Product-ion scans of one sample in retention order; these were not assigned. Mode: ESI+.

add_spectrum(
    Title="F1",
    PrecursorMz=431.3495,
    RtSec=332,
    mz_values=[116.968, 151.075, 163.116, 165.092, 166.096, 167.071, 167.094, 177.094, 179.072, 193.090, 195.035, 203.106, 203.128, 207.104, 221.115, 237.084, 413.340, 431.353],
    intensity_values=[795, 243, 175, 364, 318, 950, 238, 175, 258, 205, 3132, 190, 218, 298, 225, 4309, 253, 10000]
)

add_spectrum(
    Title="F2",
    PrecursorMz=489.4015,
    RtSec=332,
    mz_values=[59.062, 195.037, 431.359],
    intensity_values=[10000, 4943, 3692]
)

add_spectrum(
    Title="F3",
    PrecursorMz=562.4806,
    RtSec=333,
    mz_values=[100.113, 116.968, 195.036, 282.319, 368.350, 368.391, 562.483],
    intensity_values=[2290, 1079, 10000, 530, 2489, 584, 5469]
)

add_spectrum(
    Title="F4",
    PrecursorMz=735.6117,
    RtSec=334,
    mz_values=[184.073, 550.493, 563.507, 677.560],
    intensity_values=[3850, 2615, 681, 10000]
)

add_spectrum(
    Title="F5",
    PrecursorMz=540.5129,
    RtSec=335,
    mz_values=[59.062, 100.113, 133.084, 177.109, 221.138, 326.400, 327.203, 522.286, 523.416, 523.450],
    intensity_values=[4966, 1153, 871, 639, 571, 1388, 10000, 1317, 3077, 879]
)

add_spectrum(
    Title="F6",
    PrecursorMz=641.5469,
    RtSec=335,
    mz_values=[59.063, 116.969, 195.035, 606.483, 606.517, 641.545],
    intensity_values=[1589, 677, 6553, 412, 320, 10000]
)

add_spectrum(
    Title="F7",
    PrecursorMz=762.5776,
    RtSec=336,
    mz_values=[184.074, 704.523, 762.573],
    intensity_values=[2068, 10000, 2778]
)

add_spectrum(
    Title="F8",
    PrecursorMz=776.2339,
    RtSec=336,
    mz_values=[184.073, 223.065, 267.002, 281.052, 297.082, 339.288, 340.293, 341.017, 355.069, 371.103, 389.107, 429.088, 445.121, 503.103, 519.140, 593.454, 593.473, 717.446, 718.522, 741.172, 741.201, 776.233],
    intensity_values=[2408, 557, 555, 1982, 592, 2520, 1916, 1655, 3830, 3951, 262, 1929, 2227, 1283, 627, 906, 331, 1060, 234, 344, 911, 10000]
)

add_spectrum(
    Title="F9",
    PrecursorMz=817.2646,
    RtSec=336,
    mz_values=[59.063, 184.074, 185.074, 339.288, 340.292, 363.286, 364.293, 459.281, 547.472, 625.527, 627.523, 628.529, 628.558, 660.489, 727.542, 730.530, 730.584, 759.537, 782.529, 800.543, 800.596, 817.266],
    intensity_values=[1714, 1611, 679, 4856, 2607, 3745, 2335, 604, 527, 423, 424, 706, 706, 435, 608, 762, 457, 466, 1104, 3223, 478, 10000]
)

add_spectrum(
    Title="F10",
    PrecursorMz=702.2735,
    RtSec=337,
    mz_values=[184.073, 185.077, 684.535],
    intensity_values=[10000, 1335, 506]
)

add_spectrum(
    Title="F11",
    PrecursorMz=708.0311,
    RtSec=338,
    mz_values=[146.981, 184.072, 185.075, 186.078, 187.076, 354.380, 528.468, 528.493, 543.433, 652.466, 653.461, 667.427, 667.452, 689.560, 690.517, 693.499, 704.523, 705.532, 708.029],
    intensity_values=[623, 10000, 3052, 2229, 515, 472, 2157, 673, 829, 2740, 855, 1583, 417, 5820, 440, 826, 7229, 1199, 1423]
)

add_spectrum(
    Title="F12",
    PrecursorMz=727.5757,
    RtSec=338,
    mz_values=[146.982, 184.073, 522.459, 543.440, 544.441, 667.423, 668.436],
    intensity_values=[1237, 6401, 2207, 874, 6507, 711, 10000]
)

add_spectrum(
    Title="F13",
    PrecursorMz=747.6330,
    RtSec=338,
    mz_values=[184.073, 689.559],
    intensity_values=[3513, 10000]
)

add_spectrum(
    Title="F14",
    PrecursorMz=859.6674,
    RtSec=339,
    mz_values=[184.074, 339.289, 625.519, 801.577, 842.511, 859.661],
    intensity_values=[773, 682, 10000, 884, 1512, 5513]
)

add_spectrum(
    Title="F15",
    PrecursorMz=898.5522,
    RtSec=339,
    mz_values=[184.073, 704.523, 898.550],
    intensity_values=[1322, 10000, 2437]
)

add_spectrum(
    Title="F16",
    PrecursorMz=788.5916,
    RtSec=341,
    mz_values=[184.074, 730.537, 788.591],
    intensity_values=[1862, 10000, 2186]
)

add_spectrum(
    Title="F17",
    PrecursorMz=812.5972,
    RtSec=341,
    mz_values=[184.073, 627.536, 754.539],
    intensity_values=[1954, 6611, 10000]
)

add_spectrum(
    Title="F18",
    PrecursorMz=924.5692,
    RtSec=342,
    mz_values=[184.074, 730.537, 924.567],
    intensity_values=[1176, 10000, 2256]
)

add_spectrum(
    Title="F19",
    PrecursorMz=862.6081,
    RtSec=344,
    mz_values=[184.074, 602.522, 804.555, 862.614],
    intensity_values=[1216, 480, 10000, 2908]
)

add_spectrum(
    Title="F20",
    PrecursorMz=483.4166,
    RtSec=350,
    mz_values=[59.065, 123.115, 133.084, 177.112, 195.035, 225.248, 227.221, 253.260, 254.259, 255.249, 255.268, 256.229, 256.250, 270.278, 271.273, 272.274, 273.291, 283.177, 283.279, 284.179, 466.375, 483.415],
    intensity_values=[590, 1135, 1475, 1361, 1071, 1151, 2699, 1221, 7894, 4672, 2247, 409, 4007, 2102, 421, 3165, 846, 3659, 3445, 5019, 2210, 10000]
)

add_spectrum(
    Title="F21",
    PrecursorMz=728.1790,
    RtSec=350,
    mz_values=[184.073, 185.076, 542.488, 569.460, 587.506, 666.488, 669.483, 693.444, 703.572, 719.536, 725.560],
    intensity_values=[10000, 411, 1154, 487, 427, 568, 600, 708, 1490, 572, 3870]
)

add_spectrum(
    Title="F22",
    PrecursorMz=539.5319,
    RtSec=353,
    mz_values=[59.062, 253.266, 264.270, 265.273, 282.290, 283.271, 374.993, 481.467, 481.486, 491.499, 503.500, 504.421, 521.513, 539.527],
    intensity_values=[1504, 415, 1599, 1748, 395, 351, 202, 687, 344, 868, 995, 234, 4929, 10000]
)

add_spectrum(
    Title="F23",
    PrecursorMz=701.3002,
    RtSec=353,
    mz_values=[184.073, 559.471, 560.477, 575.514],
    intensity_values=[10000, 1372, 5992, 1186]
)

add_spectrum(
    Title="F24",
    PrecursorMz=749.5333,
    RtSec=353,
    mz_values=[184.074, 564.508, 577.519, 691.575],
    intensity_values=[1748, 553, 10000, 3333]
)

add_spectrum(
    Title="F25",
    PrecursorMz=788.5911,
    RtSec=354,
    mz_values=[184.074, 603.534, 730.538, 788.600],
    intensity_values=[2046, 2435, 10000, 3132]
)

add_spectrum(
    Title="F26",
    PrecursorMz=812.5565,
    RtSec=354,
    mz_values=[341.306, 627.535, 671.504],
    intensity_values=[880, 10000, 1439]
)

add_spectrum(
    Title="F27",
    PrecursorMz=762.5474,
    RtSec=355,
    mz_values=[184.074, 577.520, 621.488, 703.579, 704.580],
    intensity_values=[2559, 10000, 3699, 698, 8628]
)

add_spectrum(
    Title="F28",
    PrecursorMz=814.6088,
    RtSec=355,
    mz_values=[184.074, 628.539, 629.542, 756.555],
    intensity_values=[1528, 521, 2333, 10000]
)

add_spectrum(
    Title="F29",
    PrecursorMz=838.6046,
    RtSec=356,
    mz_values=[184.073, 653.548, 780.556, 838.604],
    intensity_values=[1371, 1005, 10000, 2224]
)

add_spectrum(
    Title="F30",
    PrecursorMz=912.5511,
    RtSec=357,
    mz_values=[184.074, 718.538],
    intensity_values=[1112, 10000]
)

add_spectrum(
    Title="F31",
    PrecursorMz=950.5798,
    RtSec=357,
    mz_values=[184.074, 756.552, 950.586],
    intensity_values=[1025, 10000, 2379]
)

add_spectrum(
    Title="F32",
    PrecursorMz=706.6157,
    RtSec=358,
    mz_values=[184.074, 185.077, 186.078],
    intensity_values=[10000, 3437, 2792]
)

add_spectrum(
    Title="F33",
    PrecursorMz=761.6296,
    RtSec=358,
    mz_values=[184.074, 703.576],
    intensity_values=[3162, 10000]
)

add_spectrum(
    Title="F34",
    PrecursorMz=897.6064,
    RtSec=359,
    mz_values=[184.074, 703.576, 897.602],
    intensity_values=[2119, 10000, 1782]
)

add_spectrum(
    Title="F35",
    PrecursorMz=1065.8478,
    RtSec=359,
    mz_values=[184.074, 666.484, 703.575, 725.556, 726.540, 1065.847],
    intensity_values=[1512, 1638, 10000, 6987, 530, 3093]
)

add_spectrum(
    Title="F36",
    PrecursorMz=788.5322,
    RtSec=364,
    mz_values=[184.073, 603.535, 647.503, 728.519, 730.538, 788.529],
    intensity_values=[1249, 7788, 9844, 438, 5127, 10000]
)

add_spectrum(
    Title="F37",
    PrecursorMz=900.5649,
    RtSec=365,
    mz_values=[184.073, 706.538, 900.567],
    intensity_values=[1284, 10000, 2561]
)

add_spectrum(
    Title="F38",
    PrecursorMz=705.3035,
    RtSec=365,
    mz_values=[184.074, 185.076, 186.078],
    intensity_values=[10000, 2483, 1001]
)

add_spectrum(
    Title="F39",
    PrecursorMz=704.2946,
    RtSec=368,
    mz_values=[184.074, 185.077],
    intensity_values=[10000, 1710]
)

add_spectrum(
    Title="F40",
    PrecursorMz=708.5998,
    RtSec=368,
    mz_values=[184.074, 185.077, 186.078, 579.524],
    intensity_values=[10000, 3879, 1851, 666]
)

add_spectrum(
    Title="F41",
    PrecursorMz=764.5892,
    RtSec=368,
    mz_values=[184.074, 339.289, 623.501, 706.538],
    intensity_values=[470, 1071, 10000, 2354]
)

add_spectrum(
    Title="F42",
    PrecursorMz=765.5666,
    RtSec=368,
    mz_values=[339.290, 340.292, 623.503, 624.506, 707.542],
    intensity_values=[506, 486, 884, 10000, 1613]
)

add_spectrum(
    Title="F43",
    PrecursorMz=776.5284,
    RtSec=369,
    mz_values=[184.074, 591.536, 635.501, 718.539, 776.534],
    intensity_values=[1029, 2028, 7632, 2251, 10000]
)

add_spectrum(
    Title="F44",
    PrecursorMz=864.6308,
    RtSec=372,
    mz_values=[184.073, 522.526, 540.537, 679.563, 806.569, 864.632],
    intensity_values=[1273, 1379, 2590, 416, 10000, 3567]
)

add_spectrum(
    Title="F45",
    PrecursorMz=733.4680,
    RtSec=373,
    mz_values=[86.098, 125.000, 184.074, 184.852, 184.964, 185.076, 731.209],
    intensity_values=[455, 1031, 10000, 476, 671, 3821, 1572]
)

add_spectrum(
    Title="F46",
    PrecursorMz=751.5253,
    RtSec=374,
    mz_values=[184.072, 476.260, 476.314, 477.290, 477.313, 478.284, 478.329, 479.354, 504.357, 549.499, 566.519, 566.538, 599.522, 623.410, 623.902, 624.422, 711.435, 732.540, 732.568, 733.578, 749.097, 751.529],
    intensity_values=[314, 159, 1552, 148, 148, 108, 1285, 108, 134, 546, 301, 136, 105, 472, 124, 320, 322, 226, 308, 161, 221, 10000]
)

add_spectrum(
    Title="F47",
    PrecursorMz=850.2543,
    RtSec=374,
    mz_values=[184.077, 207.032, 223.066, 267.003, 281.052, 297.075, 341.019, 355.072, 371.103, 415.029, 429.092, 445.118, 476.315, 503.104, 519.133, 615.525, 616.521, 616.550, 747.421, 815.219, 850.254],
    intensity_values=[540, 331, 469, 552, 1074, 388, 1334, 4829, 3132, 207, 1785, 1753, 231, 654, 383, 296, 241, 296, 290, 612, 10000]
)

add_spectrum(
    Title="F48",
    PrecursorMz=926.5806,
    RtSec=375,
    mz_values=[184.073, 732.554, 926.582],
    intensity_values=[1176, 10000, 2103]
)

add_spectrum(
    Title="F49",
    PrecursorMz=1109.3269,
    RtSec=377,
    mz_values=[184.073, 720.555, 732.554, 733.555, 754.533, 1109.315],
    intensity_values=[1051, 2301, 10000, 892, 5376, 1364]
)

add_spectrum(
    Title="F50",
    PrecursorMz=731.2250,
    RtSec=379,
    mz_values=[184.073, 185.076],
    intensity_values=[10000, 896]
)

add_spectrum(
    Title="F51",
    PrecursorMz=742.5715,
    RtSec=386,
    mz_values=[313.274, 314.279, 599.504, 600.508, 601.509],
    intensity_values=[540, 643, 1133, 1906, 10000]
)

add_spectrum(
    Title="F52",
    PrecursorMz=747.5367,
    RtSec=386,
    mz_values=[184.074, 185.077, 745.170],
    intensity_values=[10000, 2819, 647]
)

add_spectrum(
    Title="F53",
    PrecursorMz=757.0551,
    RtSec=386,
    mz_values=[184.074, 185.076, 732.550, 733.565, 754.536, 755.540],
    intensity_values=[10000, 829, 2065, 1564, 2018, 1571]
)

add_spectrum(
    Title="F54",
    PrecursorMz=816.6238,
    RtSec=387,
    mz_values=[184.074, 631.556, 758.569, 816.619],
    intensity_values=[1631, 819, 10000, 1864]
)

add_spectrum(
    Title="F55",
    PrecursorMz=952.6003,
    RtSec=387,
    mz_values=[184.074, 758.568, 952.595],
    intensity_values=[1018, 10000, 2067]
)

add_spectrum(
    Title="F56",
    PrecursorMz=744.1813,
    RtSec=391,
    mz_values=[184.073, 575.501, 601.517, 602.519, 603.523],
    intensity_values=[3832, 606, 1267, 6348, 10000]
)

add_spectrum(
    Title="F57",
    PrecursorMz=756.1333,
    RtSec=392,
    mz_values=[184.072, 185.078, 614.523, 615.526, 746.568, 747.572, 748.575],
    intensity_values=[10000, 415, 1509, 1377, 4209, 6514, 4110]
)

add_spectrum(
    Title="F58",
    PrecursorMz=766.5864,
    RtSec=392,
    mz_values=[203.179, 330.279, 339.288, 623.516, 625.514, 626.568, 626.943, 627.156, 627.350, 627.536],
    intensity_values=[427, 540, 2209, 425, 10000, 500, 457, 804, 636, 532]
)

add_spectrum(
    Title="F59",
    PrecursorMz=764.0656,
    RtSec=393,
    mz_values=[184.072, 185.078, 186.079, 575.508, 578.520, 579.534, 597.489, 601.519, 602.520, 623.502, 625.511, 706.549, 710.500, 746.566, 747.576, 758.567, 758.598, 759.552, 759.575, 764.069],
    intensity_values=[3604, 665, 530, 424, 1133, 9297, 418, 1025, 549, 10000, 501, 470, 518, 2815, 3640, 1898, 989, 519, 2005, 553]
)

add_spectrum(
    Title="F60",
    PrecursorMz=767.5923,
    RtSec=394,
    mz_values=[339.290, 340.294, 625.519, 626.520, 628.163],
    intensity_values=[1471, 1381, 2607, 10000, 500]
)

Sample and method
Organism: Homo sapiens
Sample: strain: HepG2; material: cultured liver cells; method: positive mode QTOF
Data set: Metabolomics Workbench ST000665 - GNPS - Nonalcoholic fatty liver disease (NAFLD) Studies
